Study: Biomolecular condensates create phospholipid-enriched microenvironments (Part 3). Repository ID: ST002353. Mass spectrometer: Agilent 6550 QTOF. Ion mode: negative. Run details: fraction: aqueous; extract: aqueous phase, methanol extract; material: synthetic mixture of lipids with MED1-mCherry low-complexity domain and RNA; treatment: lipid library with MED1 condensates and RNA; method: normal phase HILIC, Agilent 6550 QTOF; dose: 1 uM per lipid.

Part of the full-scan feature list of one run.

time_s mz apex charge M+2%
1094 422.993 2.2e4 - -
1094 586.999 1.2e4 - -
1094 396.930 8.2e3 - -
1095 127.001 3.5e4 - -
1095 181.009 3.2e4 - -
1095 633.035 3.1e4 - -
1095 340.990 2.9e4 - -
1095 603.038 2.1e4 - -
1095 715.038 1.2e4 - -
1096 263.012 3.1e4 - -
1096 504.996 2.3e4 - -
1096 441.034 8.7e3 - -
1098 277.028 1.8e4 - -
1098 522.951 1.5e4 - -
1098 183.064 1.3e4 - -
1098 509.020 1.0e4 - -
1099 213.038 2.1e4 - -
1100 307.027 1.9e4 - -
1100 359.032 1.2e4 - -
1101 336.964 1.7e4 - -
1101 440.035 1.1e4 - -
1102 440.948 1.9e4 - -
1102 358.945 2.4e4 - -
1104 236.141 2.1e4 - -
1104 431.066 1.8e4 - -
1104 155.029 2.2e4 - -
1104 418.967 1.1e4 - -
1104 307.155 9.0e3 - -
1107 219.103 8.7e3 - -
1109 140.208 8.2e3 - -
1110 391.173 2.1e4 - -
1110 418.912 7.4e3 - -
1112 258.988 1.2e4 - -
1113 522.898 7.6e3 - -
1119 323.148 8.3e3 - -
1121 418.912 8.6e3 - -
1123 220.991 1.3e4 - -
1126 315.066 7.9e3 - -
1127 181.087 7.1e3 - -
1129 369.192 6.3e3 - -
